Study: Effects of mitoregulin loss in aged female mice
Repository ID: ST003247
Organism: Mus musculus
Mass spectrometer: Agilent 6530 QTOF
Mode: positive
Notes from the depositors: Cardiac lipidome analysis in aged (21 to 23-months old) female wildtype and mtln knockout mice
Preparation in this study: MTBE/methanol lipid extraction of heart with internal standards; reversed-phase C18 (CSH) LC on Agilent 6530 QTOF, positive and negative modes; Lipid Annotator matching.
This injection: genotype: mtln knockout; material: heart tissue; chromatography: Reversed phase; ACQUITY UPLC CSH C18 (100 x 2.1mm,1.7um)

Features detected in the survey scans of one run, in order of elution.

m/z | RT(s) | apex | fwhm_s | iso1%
121.051 | 725 | 1.8e3 | 179 | -
1016.771 | 725 | 1.7e3 | 8 | 65
921.702 | 726 | 2.8e3 | 11 | 62
903.664 | 726 | 2.4e4 | 4 | 66
1491.004 | 727 | 2.2e4 | 8 | 89
910.767 | 727 | 4.1e3 | 8 | 64
897.707 | 727 | 4.0e3 | 5 | 71
867.606 | 727 | 2.6e3 | 6 | 62
1423.962 | 728 | 5.8e3 | 7 | 93
890.726 | 728 | 3.8e3 | 9 | 52
864.716 | 728 | 2.6e3 | 7 | 81
916.741 | 728 | 1.0e4 | 7 | 68
738.662 | 728 | 2.6e3 | 11 | 54
986.822 | 728 | 2.1e3 | 11 | 73
1445.947 | 729 | 3.5e3 | 9 | 102
976.836 | 729 | 2.8e3 | 18 | -
964.818 | 729 | 2.7e3 | 18 | 51
330.335 | 729 | 2.5e3 | 43 | -
893.744 | 730 | 1.7e4 | 11 | -
810.602 | 730 | 5.6e3 | 16 | -
840.707 | 730 | 4.7e3 | 33 | -
1496.967 | 730 | 3.3e3 | 11 | -
1494.447 | 730 | 2.3e3 | 9 | -
788.623 | 730 | 2.1e3 | 17 | 49
790.569 | 730 | 1.8e3 | 17 | -
806.570 | 730 | 1.2e4 | 15 | -
764.671 | 730 | 6.7e3 | 8 | 49
760.586 | 730 | 3.1e3 | 16 | -
1455.987 | 732 | 9.4e3 | 7 | 81
599.505 | 732 | 7.9e3 | 7 | 42
1487.935 | 732 | 5.4e3 | 7 | 94
1537.081 | 732 | 3.0e3 | 7 | 107
1551.094 | 732 | 2.4e3 | 8 | 95
758.572 | 732 | 2.3e3 | 14 | -
834.744 | 732 | 2.2e3 | 9 | 64
1012.834 | 733 | 1.1e4 | 9 | 78
807.573 | 733 | 6.0e3 | 16 | -
808.636 | 733 | 4.2e3 | 4 | -
782.572 | 733 | 3.3e3 | 16 | 56
809.654 | 733 | 2.5e3 | 4 | -
830.569 | 733 | 1.9e3 | 17 | -
962.819 | 733 | 6.5e3 | 17 | 82
901.686 | 733 | 1.9e3 | 6 | 73
790.692 | 734 | 8.7e3 | 9 | 53
1026.848 | 734 | 4.6e3 | 10 | 71
781.650 | 734 | 3.7e3 | 6 | 75
811.606 | 735 | 3.1e3 | 16 | -
988.805 | 735 | 2.5e3 | 6 | 69
1002.810 | 735 | 2.2e3 | 6 | 83
1062.849 | 735 | 8.0e3 | 6 | 73
947.717 | 735 | 3.6e3 | 11 | 62
756.693 | 735 | 2.7e3 | 6 | 61
860.768 | 735 | 2.6e3 | 8 | -
997.730 | 736 | 4.1e3 | 6 | -
1076.865 | 736 | 3.2e3 | 7 | 82
998.750 | 737 | 2.6e3 | 5 | -
1020.800 | 737 | 1.9e3 | 10 | 65
866.725 | 738 | 9.6e3 | 11 | 68
548.503 | 738 | 4.6e3 | 70 | -
1038.848 | 738 | 2.6e3 | 10 | -
1475.992 | 739 | 1.7e4 | 7 | 94
1521.979 | 739 | 1.1e4 | 8 | 93
1497.978 | 739 | 1.0e4 | 8 | 83
948.745 | 739 | 1.7e3 | 6 | -
1499.991 | 740 | 2.3e4 | 8 | 80
816.708 | 740 | 1.8e4 | 8 | 56
391.284 | 740 | 4.0e3 | 78 | -
1018.789 | 740 | 3.2e3 | 8 | 74
886.784 | 740 | 5.5e3 | 9 | 59
890.770 | 740 | 2.8e3 | 12 | 60
900.796 | 741 | 2.8e3 | 9 | 62
501.408 | 741 | 1.8e3 | 68 | -
1455.001 | 742 | 2.7e3 | 8 | -
1543.033 | 743 | 8.2e3 | 7 | 105
821.664 | 743 | 3.5e3 | 10 | 68
1526.000 | 743 | 2.2e3 | 9 | 74
822.678 | 743 | 1.9e3 | 16 | -
837.626 | 743 | 1.8e3 | 20 | 65
915.708 | 745 | 1.8e3 | 6 | -
988.834 | 746 | 1.4e4 | 15 | 72
949.728 | 746 | 7.8e3 | 9 | 70
965.702 | 746 | 3.9e3 | 8 | 66
947.776 | 746 | 3.5e3 | 4 | -
939.686 | 747 | 1.5e4 | 6 | 61
1002.846 | 747 | 8.6e3 | 22 | 71
912.798 | 747 | 5.2e3 | 17 | -
863.659 | 747 | 3.5e3 | 11 | 67
305.157 | 747 | 1.9e3 | 18 | -
317.145 | 748 | 1.6e4 | 14 | 15
847.680 | 748 | 7.8e3 | 11 | 63
331.160 | 748 | 7.5e3 | 14 | 17
239.224 | 748 | 4.3e3 | 14 | 21
843.727 | 748 | 1.1e4 | 18 | 34
225.209 | 748 | 5.9e3 | 15 | 18
926.809 | 748 | 3.9e3 | 15 | 65
211.193 | 748 | 3.6e3 | 15 | 18
1416.990 | 748 | 1.7e3 | 9 | -
913.800 | 749 | 3.3e3 | 18 | -
973.728 | 750 | 1.4e4 | 6 | 76
999.743 | 750 | 9.8e3 | 6 | 67
989.702 | 750 | 6.3e3 | 7 | 72
1038.848 | 750 | 4.9e3 | 9 | 79
1015.715 | 750 | 4.4e3 | 6 | 79
1064.863 | 750 | 3.3e3 | 8 | 79
1052.863 | 750 | 3.2e3 | 9 | 82
1078.878 | 750 | 2.1e3 | 7 | 78
885.675 | 750 | 1.2e4 | 6 | 67
901.651 | 750 | 5.8e3 | 4 | 67
994.787 | 751 | 2.5e4 | 8 | 70
873.695 | 752 | 2.3e4 | 6 | 58
889.670 | 752 | 9.4e3 | 6 | 53
913.672 | 752 | 3.2e3 | 6 | 63
938.817 | 753 | 1.8e4 | 8 | 66
952.830 | 753 | 9.9e3 | 8 | 63
898.711 | 753 | 4.9e3 | 4 | -
765.094 | 753 | 3.7e3 | 6 | 24
948.729 | 753 | 3.4e3 | 3 | -
942.755 | 753 | 2.2e4 | 6 | 70
1012.832 | 753 | 2.8e3 | 6 | 78
706.651 | 753 | 2.6e3 | 6 | 52
1447.962 | 753 | 1.8e3 | 9 | 94
842.724 | 754 | 1.8e4 | 17 | -
1443.006 | 754 | 1.5e4 | 8 | 91
1425.977 | 754 | 3.1e3 | 9 | 95
623.003 | 755 | 8.0e3 | 6 | 78
1244.995 | 755 | 3.6e3 | 6 | 87
1458.000 | 755 | 3.4e3 | 8 | 90
915.685 | 756 | 1.9e4 | 7 | 61
976.830 | 756 | 7.5e3 | 8 | 69
830.725 | 756 | 2.2e3 | 11 | 68
599.504 | 756 | 1.8e3 | 9 | -
715.708 | 757 | 2.0e3 | 6 | 45
782.575 | 757 | 1.7e3 | 10 | 53
330.334 | 758 | 2.2e3 | 32 | -
961.818 | 759 | 1.8e4 | 6 | 87
481.415 | 759 | 8.5e3 | 7 | 59
932.771 | 759 | 7.7e3 | 6 | 67
1200.893 | 759 | 4.1e3 | 8 | 79
1020.803 | 759 | 3.9e3 | 9 | 69
1000.829 | 760 | 4.5e3 | 6 | 70
1499.992 | 760 | 4.2e3 | 11 | 93
907.742 | 760 | 4.0e3 | 11 | -
904.660 | 760 | 1.8e3 | 6 | -
936.782 | 760 | 1.0e4 | 9 | 70
1478.008 | 760 | 9.1e3 | 9 | 91
197.081 | 760 | 8.0e3 | 6 | 14
1026.848 | 760 | 3.2e3 | 11 | 76
965.703 | 761 | 2.5e4 | 9 | 67
908.750 | 761 | 1.5e4 | 9 | 62
901.658 | 762 | 1.5e4 | 4 | 64
1502.002 | 762 | 3.5e3 | 13 | 63
240.153 | 762 | 1.8e3 | 58 | -
972.797 | 762 | 1.5e4 | 12 | -
923.731 | 762 | 1.0e4 | 7 | -
1520.038 | 762 | 6.9e3 | 9 | 64
1226.907 | 762 | 2.4e3 | 8 | 88
956.774 | 763 | 1.8e3 | 9 | 93
766.692 | 764 | 4.6e3 | 7 | 54
836.771 | 764 | 2.0e3 | 7 | 57
856.739 | 765 | 2.7e3 | 14 | 65
973.747 | 765 | 1.1e4 | 5 | 71
989.702 | 765 | 4.4e3 | 6 | 71
1038.851 | 765 | 3.8e3 | 6 | 74
1001.766 | 765 | 3.7e3 | 6 | -
1052.865 | 765 | 3.2e3 | 8 | 69
1522.047 | 765 | 2.5e3 | 5 | -
1078.880 | 765 | 1.9e3 | 8 | 72
1015.719 | 766 | 4.0e3 | 6 | 67
1064.866 | 766 | 2.4e3 | 7 | 80
999.749 | 767 | 8.4e3 | 6 | -
991.716 | 767 | 6.0e3 | 8 | 63
1040.864 | 767 | 5.0e3 | 9 | 67
1054.880 | 767 | 3.3e3 | 10 | 73
318.148 | 767 | 2.1e3 | 21 | -
792.709 | 767 | 1.6e4 | 9 | 53
975.745 | 767 | 1.3e4 | 9 | 66
768.669 | 767 | 7.8e3 | 6 | 62
239.223 | 767 | 4.3e3 | 21 | 18
331.160 | 768 | 7.9e3 | 18 | 16
862.785 | 768 | 5.8e3 | 8 | 64
798.664 | 768 | 3.2e3 | 9 | 33
227.205 | 768 | 2.3e3 | 18 | -
305.156 | 768 | 2.0e3 | 18 | -
317.145 | 769 | 1.7e4 | 20 | -
303.129 | 769 | 1.2e4 | 22 | -
797.664 | 769 | 5.9e3 | 6 | 53
876.798 | 769 | 3.6e3 | 9 | 62
261.130 | 770 | 6.6e3 | 20 | -
217.104 | 770 | 4.7e3 | 25 | -
911.718 | 770 | 1.9e3 | 6 | -
823.678 | 770 | 1.3e4 | 6 | 55
225.208 | 770 | 5.9e3 | 19 | 17
839.652 | 770 | 4.7e3 | 8 | 58
1056.841 | 770 | 2.7e3 | 6 | 73
888.799 | 771 | 1.2e4 | 9 | 71
902.812 | 771 | 8.5e3 | 9 | 61
906.754 | 772 | 4.5e3 | 9 | -
967.712 | 773 | 2.2e4 | 6 | 69
941.695 | 774 | 2.0e4 | 9 | 68
932.764 | 774 | 7.5e3 | 9 | 74
1002.837 | 774 | 6.6e3 | 6 | 70
976.816 | 774 | 5.3e3 | 4 | 60
751.554 | 775 | 3.0e3 | 7 | -
1466.994 | 775 | 1.8e3 | 23 | -
865.662 | 775 | 9.1e3 | 9 | 60
916.676 | 776 | 2.7e3 | 7 | -
980.845 | 776 | 1.8e3 | 6 | -
1496.011 | 776 | 1.7e3 | 8 | -
847.739 | 777 | 9.5e3 | 7 | 17
1446.003 | 777 | 7.4e3 | 6 | -
912.768 | 777 | 2.9e3 | 6 | 69
1427.996 | 777 | 2.4e3 | 9 | 79
1445.016 | 778 | 8.5e3 | 9 | 91
705.584 | 778 | 5.8e3 | 6 | 47
683.602 | 778 | 2.8e3 | 7 | 65
1029.853 | 778 | 2.7e3 | 9 | -
958.791 | 778 | 2.5e3 | 7 | -
891.677 | 779 | 2.3e4 | 6 | 58
1453.998 | 779 | 1.4e4 | 9 | 88
1474.024 | 779 | 9.5e3 | 6 | 28
1444.999 | 779 | 8.8e3 | 7 | 87
784.715 | 779 | 8.3e3 | 6 | 54
705.576 | 779 | 5.9e3 | 6 | 46
1001.755 | 779 | 5.2e3 | 7 | -
1476.976 | 779 | 5.1e3 | 6 | 67
1054.870 | 779 | 4.3e3 | 6 | 76
991.708 | 779 | 4.2e3 | 5 | 76
1041.852 | 779 | 4.0e3 | 6 | -
1014.840 | 779 | 4.0e3 | 8 | -
683.595 | 779 | 3.4e3 | 5 | 54
680.471 | 779 | 3.0e3 | 7 | -
958.782 | 779 | 2.7e3 | 8 | 75
1066.869 | 779 | 2.3e3 | 9 | 87
1427.976 | 779 | 2.0e3 | 7 | 90
756.680 | 779 | 1.9e3 | 6 | 53
770.704 | 780 | 2.0e4 | 6 | 54
1040.855 | 780 | 5.8e3 | 6 | 75
1475.984 | 780 | 5.8e3 | 9 | 97
977.757 | 780 | 5.3e3 | 4 | -
703.622 | 780 | 2.0e3 | 8 | -
1080.883 | 780 | 1.9e3 | 9 | 88
868.737 | 780 | 2.2e4 | 6 | 65
1042.874 | 780 | 4.0e3 | 9 | -
920.193 | 780 | 2.1e3 | 6 | -
835.602 | 780 | 2.0e3 | 30 | -
1023.820 | 782 | 2.2e3 | 16 | -
880.731 | 782 | 2.8e3 | 6 | -
614.137 | 782 | 1.7e3 | 6 | 70
1497.047 | 783 | 1.3e4 | 10 | 89
938.808 | 783 | 8.2e3 | 9 | 60
879.742 | 783 | 2.2e3 | 6 | -
986.704 | 783 | 2.1e3 | 9 | 66
959.690 | 783 | 1.9e3 | 6 | 70
978.846 | 784 | 2.0e4 | 9 | 70
885.752 | 784 | 4.1e3 | 9 | 71
1480.017 | 784 | 2.8e3 | 11 | 94
1503.023 | 784 | 2.1e3 | 10 | -
778.607 | 784 | 5.6e3 | 7 | 94
289.293 | 784 | 3.2e3 | 120 | -
905.763 | 784 | 1.7e3 | 4 | 41
937.799 | 785 | 2.9e3 | 4 | -
240.153 | 785 | 2.2e3 | 33 | -
910.771 | 786 | 3.9e3 | 15 | -
908.768 | 787 | 1.0e4 | 10 | -
806.720 | 787 | 2.5e3 | 11 | 66
1273.021 | 787 | 3.9e3 | 6 | 93
637.017 | 788 | 1.1e4 | 6 | 35
941.697 | 789 | 2.1e4 | 9 | 68
934.783 | 789 | 1.5e4 | 8 | 71
976.826 | 789 | 1.2e4 | 7 | -
688.601 | 789 | 8.2e3 | 8 | 54
1022.817 | 789 | 2.4e3 | 18 | -
1002.842 | 789 | 1.1e4 | 7 | 77
832.735 | 789 | 7.2e3 | 9 | 60
369.349 | 789 | 2.4e3 | 6 | 32
988.813 | 789 | 1.9e3 | 3 | -
1228.910 | 790 | 3.1e3 | 7 | 91
1229.913 | 790 | 2.4e3 | 7 | 46
1019.725 | 790 | 2.0e3 | 10 | 78
1228.920 | 791 | 2.9e3 | 9 | 98
1020.871 | 791 | 2.5e3 | 4 | -
866.736 | 792 | 4.3e3 | 7 | 71
1028.857 | 792 | 4.0e3 | 9 | 78
765.576 | 792 | 3.6e3 | 53 | -
824.761 | 792 | 2.0e3 | 11 | -
1001.812 | 792 | 2.0e3 | 10 | -
928.753 | 793 | 2.2e4 | 5 | -
930.808 | 793 | 2.8e3 | 8 | -
492.404 | 793 | 1.9e3 | 113 | 47
989.845 | 794 | 2.2e4 | 6 | -
495.429 | 794 | 1.4e4 | 6 | 69
1042.874 | 794 | 5.7e3 | 10 | 67
943.838 | 794 | 4.7e3 | 16 | -
222.113 | 794 | 1.8e3 | 27 | -
863.707 | 795 | 5.9e3 | 6 | -
993.728 | 795 | 4.5e3 | 4 | 69
879.691 | 795 | 2.0e3 | 4 | 81
317.144 | 796 | 1.4e4 | 18 | 14
977.760 | 796 | 9.7e3 | 4 | -
922.008 | 796 | 5.0e3 | 62 | -
1056.887 | 796 | 4.3e3 | 10 | 73
239.224 | 796 | 3.8e3 | 4 | 15
548.500 | 796 | 3.4e3 | 23 | 44
305.156 | 796 | 2.0e3 | 18 | -
889.722 | 797 | 1.4e4 | 6 | -
905.702 | 797 | 5.0e3 | 5 | 60
225.208 | 797 | 4.9e3 | 14 | 15
891.713 | 797 | 4.0e3 | 3 | -
211.193 | 797 | 2.8e3 | 12 | -
331.159 | 797 | 6.3e3 | 16 | -
838.780 | 797 | 2.5e3 | 7 | 56
833.731 | 797 | 1.7e3 | 6 | -
768.703 | 798 | 6.4e3 | 7 | 56
799.674 | 798 | 4.8e3 | 6 | 56
1001.762 | 798 | 3.0e3 | 3 | -
852.790 | 798 | 1.9e3 | 5 | 62
882.749 | 799 | 4.9e3 | 7 | -
913.753 | 799 | 2.2e3 | 7 | -
492.402 | 799 | 1.8e3 | 13 | -
996.800 | 799 | 2.3e4 | 6 | 70
864.794 | 799 | 1.2e4 | 6 | 64
878.809 | 799 | 8.3e3 | 6 | 59
908.764 | 800 | 1.7e4 | 7 | 74
1447.023 | 800 | 6.2e3 | 8 | 92
369.350 | 801 | 4.7e3 | 8 | 34
1421.009 | 801 | 2.9e3 | 8 | 88
995.730 | 801 | 2.3e3 | 16 | -
969.724 | 802 | 1.8e4 | 9 | 63
910.779 | 802 | 1.7e4 | 9 | 64
978.839 | 802 | 1.4e4 | 6 | 69
1022.838 | 802 | 2.1e3 | 4 | -
1456.020 | 802 | 1.9e3 | 9 | 79
1473.039 | 803 | 5.0e3 | 10 | 102
998.811 | 804 | 2.0e4 | 10 | 65
825.691 | 804 | 1.7e4 | 9 | 53
940.805 | 804 | 5.6e3 | 7 | -
841.664 | 804 | 4.1e3 | 9 | 62
939.746 | 804 | 2.0e3 | 4 | -
934.782 | 804 | 2.4e4 | 8 | 65
1680.414 | 805 | 6.6e3 | 5 | 131
961.800 | 805 | 5.7e3 | 9 | 44
1024.832 | 805 | 4.2e3 | 14 | 86
1654.400 | 805 | 2.5e3 | 5 | 122
1003.772 | 805 | 1.7e3 | 6 | -
867.680 | 806 | 1.7e4 | 5 | 58
1499.057 | 807 | 2.1e3 | 9 | 108
861.754 | 808 | 3.3e3 | 10 | -
1045.893 | 808 | 2.3e3 | 11 | 48
1058.901 | 808 | 2.2e3 | 16 | 71
875.142 | 810 | 1.9e4 | 4 | -
914.807 | 810 | 5.8e3 | 10 | 56
1040.794 | 810 | 2.5e3 | 6 | 80
855.743 | 810 | 2.5e3 | 9 | 60
913.788 | 811 | 5.5e3 | 6 | -
881.757 | 812 | 5.7e3 | 8 | 52
941.814 | 812 | 5.2e3 | 14 | -
913.799 | 812 | 5.1e3 | 6 | -
888.783 | 812 | 3.0e3 | 13 | -
330.336 | 812 | 2.5e3 | 57 | -
1003.822 | 812 | 2.0e3 | 6 | -
972.820 | 812 | 2.3e4 | 8 | -
939.813 | 812 | 7.1e3 | 9 | -
1066.809 | 812 | 4.1e3 | 8 | 78
884.772 | 812 | 3.6e3 | 9 | -
793.126 | 812 | 2.1e3 | 6 | 65
240.150 | 813 | 2.3e3 | 13 | -
940.823 | 814 | 1.0e4 | 9 | 50
196.127 | 814 | 2.3e3 | 26 | -
1352.365 | 815 | 1.8e3 | 4 | 80
965.824 | 816 | 2.1e3 | 8 | -
1000.832 | 816 | 9.7e3 | 28 | 67
979.846 | 816 | 7.7e3 | 4 | -
988.717 | 816 | 1.8e3 | 11 | -
938.794 | 817 | 5.3e3 | 7 | -
933.833 | 817 | 2.0e3 | 4 | -
943.715 | 818 | 1.6e4 | 7 | 68
300.201 | 818 | 7.1e3 | 90 | -
808.736 | 818 | 3.8e3 | 9 | 67
917.701 | 818 | 3.1e3 | 8 | -
997.874 | 819 | 5.3e3 | 6 | -
283.173 | 819 | 4.7e3 | 7 | -
651.032 | 819 | 3.9e3 | 6 | 87
369.349 | 819 | 2.1e4 | 6 | 30
1004.856 | 819 | 8.2e3 | 10 | 77
1011.891 | 819 | 3.5e3 | 8 | -
990.834 | 819 | 2.0e3 | 11 | 69
1024.823 | 819 | 1.8e3 | 7 | -
918.838 | 821 | 5.4e3 | 5 | 65
906.776 | 821 | 4.3e3 | 6 | -
1423.018 | 821 | 2.8e3 | 6 | 85
1424.020 | 821 | 2.4e3 | 6 | 47
1026.838 | 821 | 2.1e3 | 7 | -
492.404 | 821 | 1.8e3 | 21 | 41
931.817 | 821 | 1.5e4 | 4 | 38
1044.888 | 821 | 4.2e3 | 11 | 77
839.701 | 821 | 3.0e3 | 6 | 56
837.737 | 821 | 2.5e3 | 6 | -
388.250 | 821 | 2.0e3 | 7 | -
969.725 | 822 | 2.3e4 | 7 | 69
866.729 | 822 | 6.4e3 | 7 | 34
